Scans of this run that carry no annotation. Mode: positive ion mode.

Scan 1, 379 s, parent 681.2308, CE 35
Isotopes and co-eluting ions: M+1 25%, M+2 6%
mass = np.array([662.848, 620.934, 564.967, 564.241, 547.002, 518.935, 518.172, 504.654, 503.548, 500.845, 500.062, 499.043, 487.267, 486.504, 440.866, 384.898, 338.760, 325.021, 324.370, 288.747])
intensity = np.array([144, 21, 165, 113, 27, 77, 28, 303, 98, 945, 240, 32, 41, 213, 22, 116, 88, 999, 306, 45])

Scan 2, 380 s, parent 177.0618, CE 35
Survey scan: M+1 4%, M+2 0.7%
mass = np.array([134.174, 133.523, 61.122])
intensity = np.array([999, 107, 321])

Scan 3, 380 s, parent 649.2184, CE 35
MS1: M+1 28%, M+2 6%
mass = np.array([324.877, 270.936, 253.185])
intensity = np.array([999, 29, 23])

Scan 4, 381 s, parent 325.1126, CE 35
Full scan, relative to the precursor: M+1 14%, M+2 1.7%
mass = np.array([307.004, 306.080, 288.942, 287.944, 276.872, 271.063, 258.781, 257.864, 253.007, 246.912, 163.021, 144.987, 127.098, 97.109])
intensity = np.array([165, 32, 999, 98, 38, 144, 325, 38, 22, 130, 790, 781, 678, 144])

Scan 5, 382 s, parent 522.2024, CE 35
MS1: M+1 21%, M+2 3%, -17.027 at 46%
mass = np.array([504.436, 503.385, 486.695, 485.709, 324.926, 324.277, 288.796])
intensity = np.array([566, 76, 268, 38, 999, 171, 49])

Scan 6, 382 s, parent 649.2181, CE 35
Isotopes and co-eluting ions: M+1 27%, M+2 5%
mass = np.array([631.235, 588.649, 558.809, 516.695, 486.931, 485.758, 477.767, 463.085, 325.021, 324.295, 289.019, 271.145, 258.876])
intensity = np.array([31, 35, 50, 36, 89, 22, 27, 27, 999, 218, 100, 91, 68])

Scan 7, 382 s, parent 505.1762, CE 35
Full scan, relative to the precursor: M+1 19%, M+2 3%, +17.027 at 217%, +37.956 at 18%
mass = np.array([489.277, 488.093, 487.078, 486.310, 469.393, 458.749, 417.176, 385.199, 378.928, 376.189, 369.194, 360.813, 342.845, 340.827, 326.260, 324.858, 289.031, 288.178, 281.110, 241.872, 241.192, 163.017, 161.172])
intensity = np.array([78, 87, 356, 370, 99, 136, 28, 46, 95, 30, 32, 30, 142, 115, 70, 999, 52, 58, 109, 34, 28, 92, 58])

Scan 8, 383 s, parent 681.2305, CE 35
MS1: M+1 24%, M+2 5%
mass = np.array([564.138, 518.666, 517.942, 509.431, 505.123, 504.340, 503.590, 500.821, 499.749, 487.048, 486.389, 433.077, 428.737, 384.671, 339.331, 324.802, 271.255])
intensity = np.array([118, 80, 52, 96, 48, 479, 48, 999, 93, 50, 95, 23, 23, 145, 46, 934, 65])

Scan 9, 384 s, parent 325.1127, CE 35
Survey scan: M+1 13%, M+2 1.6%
mass = np.array([306.927, 288.913, 288.221, 276.960, 270.978, 258.730, 257.903, 252.978, 247.112, 228.826, 162.894, 145.043, 127.036, 109.099])
intensity = np.array([145, 999, 259, 21, 297, 252, 39, 59, 86, 24, 831, 536, 457, 33])

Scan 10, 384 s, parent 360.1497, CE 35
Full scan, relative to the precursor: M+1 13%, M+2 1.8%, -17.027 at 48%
mass = np.array([342.694, 324.815, 324.096, 306.795, 288.933, 288.210, 258.821, 198.182, 180.098, 163.003, 144.960])
intensity = np.array([781, 999, 114, 127, 140, 23, 41, 50, 55, 50, 33])

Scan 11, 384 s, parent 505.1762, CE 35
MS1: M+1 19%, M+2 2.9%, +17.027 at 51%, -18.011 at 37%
mass = np.array([496.531, 488.974, 488.240, 486.810, 486.179, 416.803, 386.950, 366.885, 344.873, 342.955, 326.055, 324.931, 306.871, 289.900, 288.703, 283.002, 281.090, 223.059, 207.035, 144.062])
intensity = np.array([537, 504, 108, 203, 460, 161, 193, 101, 115, 548, 999, 844, 37, 165, 140, 41, 174, 97, 137, 115])

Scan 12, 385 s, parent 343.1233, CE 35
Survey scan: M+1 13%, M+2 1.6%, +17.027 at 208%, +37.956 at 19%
mass = np.array([326.008, 324.927, 324.323, 323.332, 289.843, 288.793, 163.105])
intensity = np.array([65, 999, 170, 32, 49, 149, 39])

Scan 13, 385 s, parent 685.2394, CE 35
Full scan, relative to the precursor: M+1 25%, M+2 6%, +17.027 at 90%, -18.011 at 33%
mass = np.array([522.166, 505.828, 504.588, 490.143, 487.938, 430.028, 429.231, 358.710, 343.306, 325.140, 306.341, 211.867])
intensity = np.array([137, 271, 224, 319, 225, 214, 357, 64, 263, 999, 137, 478])

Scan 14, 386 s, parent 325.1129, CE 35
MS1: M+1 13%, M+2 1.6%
mass = np.array([306.986, 288.890, 288.134, 287.053, 270.930, 253.197, 246.842, 216.959, 162.930, 144.945, 127.053, 97.118])
intensity = np.array([83, 999, 207, 24, 334, 56, 65, 27, 577, 382, 256, 60])

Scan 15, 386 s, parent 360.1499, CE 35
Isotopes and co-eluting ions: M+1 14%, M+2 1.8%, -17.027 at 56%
mass = np.array([342.711, 341.869, 324.699, 323.391, 307.002, 306.347, 288.980, 288.358, 276.806, 258.814, 198.122, 180.088, 162.984, 145.182, 127.073])
intensity = np.array([681, 106, 999, 57, 85, 32, 100, 45, 46, 28, 49, 58, 33, 27, 38])

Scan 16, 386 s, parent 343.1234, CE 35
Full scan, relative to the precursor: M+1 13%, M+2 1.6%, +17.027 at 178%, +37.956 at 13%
mass = np.array([326.025, 324.909, 324.257, 306.772, 290.043, 288.964, 288.331, 180.201, 162.970, 144.941])
intensity = np.array([104, 999, 244, 50, 52, 75, 47, 20, 33, 23])

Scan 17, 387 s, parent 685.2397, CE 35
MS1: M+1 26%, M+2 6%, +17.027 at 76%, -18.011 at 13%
mass = np.array([667.806, 666.000, 504.762, 487.940, 486.952, 481.732, 429.843, 429.043, 401.850, 342.246, 341.266, 324.910, 324.240, 295.193])
intensity = np.array([288, 146, 717, 484, 421, 372, 999, 947, 287, 616, 177, 351, 176, 226])

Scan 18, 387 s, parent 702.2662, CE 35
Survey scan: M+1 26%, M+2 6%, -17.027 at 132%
mass = np.array([683.982, 530.918, 521.221, 519.245, 448.907, 429.401, 359.884, 341.232, 325.101])
intensity = np.array([138, 217, 999, 318, 342, 589, 118, 205, 410])

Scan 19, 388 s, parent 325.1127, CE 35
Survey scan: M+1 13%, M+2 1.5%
mass = np.array([306.978, 288.865, 288.086, 270.956, 258.839, 253.141, 247.108, 229.159, 223.138, 216.849, 162.991, 145.070, 127.061, 109.113])
intensity = np.array([94, 999, 238, 339, 195, 67, 54, 20, 25, 22, 503, 339, 225, 25])

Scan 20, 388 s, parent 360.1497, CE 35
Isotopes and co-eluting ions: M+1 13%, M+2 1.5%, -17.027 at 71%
mass = np.array([342.729, 341.749, 324.830, 324.164, 306.894, 306.226, 289.017, 288.174, 276.825, 259.013, 198.133, 180.074, 162.909, 145.097, 127.139])
intensity = np.array([825, 114, 999, 154, 101, 31, 147, 25, 60, 32, 60, 51, 50, 38, 42])

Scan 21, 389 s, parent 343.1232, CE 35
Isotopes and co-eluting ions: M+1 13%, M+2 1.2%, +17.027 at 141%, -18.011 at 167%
mass = np.array([325.951, 324.801, 307.072, 290.001, 289.199, 196.093, 162.983, 148.080])
intensity = np.array([75, 999, 22, 39, 41, 75, 28, 34])

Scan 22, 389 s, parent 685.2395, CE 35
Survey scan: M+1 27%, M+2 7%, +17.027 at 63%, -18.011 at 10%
mass = np.array([649.848, 506.288, 486.768, 429.846, 429.165, 342.936, 341.318, 325.095, 250.726])
intensity = np.array([732, 566, 728, 209, 999, 602, 311, 541, 858])

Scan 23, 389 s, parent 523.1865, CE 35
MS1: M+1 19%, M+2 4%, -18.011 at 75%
mass = np.array([505.655, 504.582, 503.692, 502.388, 487.543, 486.657, 343.895, 340.339, 325.997, 324.949, 324.021, 306.956, 290.300, 289.321, 277.963, 276.990, 260.001, 180.932])
intensity = np.array([185, 326, 94, 45, 185, 338, 118, 60, 375, 999, 123, 75, 39, 45, 39, 38, 22, 74])

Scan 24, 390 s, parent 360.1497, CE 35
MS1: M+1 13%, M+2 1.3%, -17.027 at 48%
mass = np.array([342.764, 342.045, 324.810, 323.332, 306.933, 288.934, 288.252, 276.777, 258.991, 198.177, 180.030, 163.025])
intensity = np.array([690, 107, 999, 27, 100, 106, 21, 50, 23, 57, 49, 28])

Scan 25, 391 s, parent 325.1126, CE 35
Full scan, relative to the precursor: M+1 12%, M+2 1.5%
mass = np.array([307.039, 306.348, 288.805, 287.840, 270.973, 258.947, 258.186, 252.964, 247.027, 162.971, 144.976, 127.066, 97.103])
intensity = np.array([84, 22, 999, 77, 316, 99, 41, 79, 41, 460, 291, 195, 44])

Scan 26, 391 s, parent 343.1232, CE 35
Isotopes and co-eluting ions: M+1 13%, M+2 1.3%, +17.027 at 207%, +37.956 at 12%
mass = np.array([325.967, 324.939, 324.123, 306.982, 289.923, 288.717, 196.105, 163.034, 148.188, 127.050])
intensity = np.array([42, 999, 140, 31, 28, 95, 575, 24, 149, 29])

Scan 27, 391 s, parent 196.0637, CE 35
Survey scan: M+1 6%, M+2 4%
mass = np.array([178.062, 152.066, 134.092, 114.099, 108.039, 100.130])
intensity = np.array([74, 491, 49, 504, 239, 999])

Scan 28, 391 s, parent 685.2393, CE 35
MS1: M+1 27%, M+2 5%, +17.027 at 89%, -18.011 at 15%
mass = np.array([668.273, 647.626, 503.864, 487.220, 485.941, 429.872, 429.022, 393.403, 355.414, 342.724, 271.060, 206.840])
intensity = np.array([798, 246, 576, 615, 352, 267, 999, 145, 280, 818, 280, 114])

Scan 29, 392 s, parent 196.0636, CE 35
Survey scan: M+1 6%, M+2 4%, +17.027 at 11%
mass = np.array([178.197, 152.099, 134.162, 114.120, 108.119, 100.131, 88.114])
intensity = np.array([56, 490, 46, 496, 288, 999, 50])

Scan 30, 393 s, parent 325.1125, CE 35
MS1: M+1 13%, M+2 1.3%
mass = np.array([307.077, 306.304, 288.815, 287.956, 271.017, 258.909, 257.991, 253.093, 246.972, 222.990, 217.026, 162.849, 145.007, 127.072, 109.082, 97.112])
intensity = np.array([103, 26, 999, 143, 337, 162, 25, 61, 61, 25, 21, 559, 363, 237, 31, 58])

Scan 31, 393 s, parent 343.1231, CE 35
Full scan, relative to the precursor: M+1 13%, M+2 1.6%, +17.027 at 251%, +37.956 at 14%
mass = np.array([324.961, 324.303, 306.786, 288.821, 196.095, 148.069, 147.111, 130.089])
intensity = np.array([494, 179, 23, 69, 999, 260, 41, 33])

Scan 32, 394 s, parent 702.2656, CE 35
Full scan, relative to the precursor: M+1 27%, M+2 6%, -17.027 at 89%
mass = np.array([683.403, 666.518, 531.181, 521.539, 450.167, 444.884, 428.947, 266.874])
intensity = np.array([368, 147, 999, 406, 186, 152, 106, 485])

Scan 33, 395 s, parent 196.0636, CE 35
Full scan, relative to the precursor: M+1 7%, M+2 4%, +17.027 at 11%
mass = np.array([178.065, 153.150, 152.036, 134.017, 114.129, 108.067, 101.110, 100.133])
intensity = np.array([82, 38, 495, 57, 529, 307, 54, 999])

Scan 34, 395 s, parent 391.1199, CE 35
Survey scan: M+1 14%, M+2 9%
mass = np.array([196.101])
intensity = np.array([999])

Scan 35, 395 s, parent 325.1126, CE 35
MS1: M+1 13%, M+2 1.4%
mass = np.array([306.941, 288.811, 287.963, 270.953, 258.830, 252.933, 246.990, 216.956, 196.179, 162.980, 145.042, 127.115, 109.114, 97.100])
intensity = np.array([144, 999, 125, 350, 183, 82, 67, 21, 21, 762, 419, 317, 39, 77])

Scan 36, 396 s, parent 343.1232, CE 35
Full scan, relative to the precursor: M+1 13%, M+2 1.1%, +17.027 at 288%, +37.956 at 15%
mass = np.array([325.221, 306.798, 297.041, 288.758, 196.113, 148.189, 147.066, 130.164])
intensity = np.array([161, 27, 28, 44, 999, 348, 56, 69])

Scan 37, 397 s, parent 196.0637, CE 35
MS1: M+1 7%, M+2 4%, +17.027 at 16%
mass = np.array([178.178, 173.197, 153.179, 152.057, 134.088, 114.117, 108.044, 100.102, 84.109])
intensity = np.array([71, 34, 25, 431, 64, 475, 280, 999, 20])

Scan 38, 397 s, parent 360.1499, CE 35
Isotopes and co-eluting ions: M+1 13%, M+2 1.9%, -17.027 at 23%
mass = np.array([342.651, 324.824, 324.079, 323.287, 307.045, 306.376, 288.932, 288.227, 276.896, 258.953, 198.144, 180.146, 163.119, 145.129, 127.079])
intensity = np.array([858, 999, 206, 23, 107, 31, 148, 26, 43, 35, 53, 59, 40, 27, 40])

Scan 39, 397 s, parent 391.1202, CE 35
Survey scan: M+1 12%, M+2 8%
mass = np.array([262.132, 196.099])
intensity = np.array([36, 999])

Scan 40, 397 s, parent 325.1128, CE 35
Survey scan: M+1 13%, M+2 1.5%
mass = np.array([306.918, 288.879, 287.999, 271.132, 258.809, 253.074, 247.102, 241.008, 162.901, 145.022, 127.088, 109.105, 97.064])
intensity = np.array([160, 938, 130, 364, 194, 54, 47, 21, 999, 619, 380, 53, 101])

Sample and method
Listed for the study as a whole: Physcomitrium patens, blank sample
Mass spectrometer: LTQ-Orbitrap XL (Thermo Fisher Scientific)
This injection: tissue: gametophore; treatment: control; organism: Physcomitrium patens; strain: Gransden
Dataset: Physcomitrella patens metabolite analysis using stable isotopes
Repository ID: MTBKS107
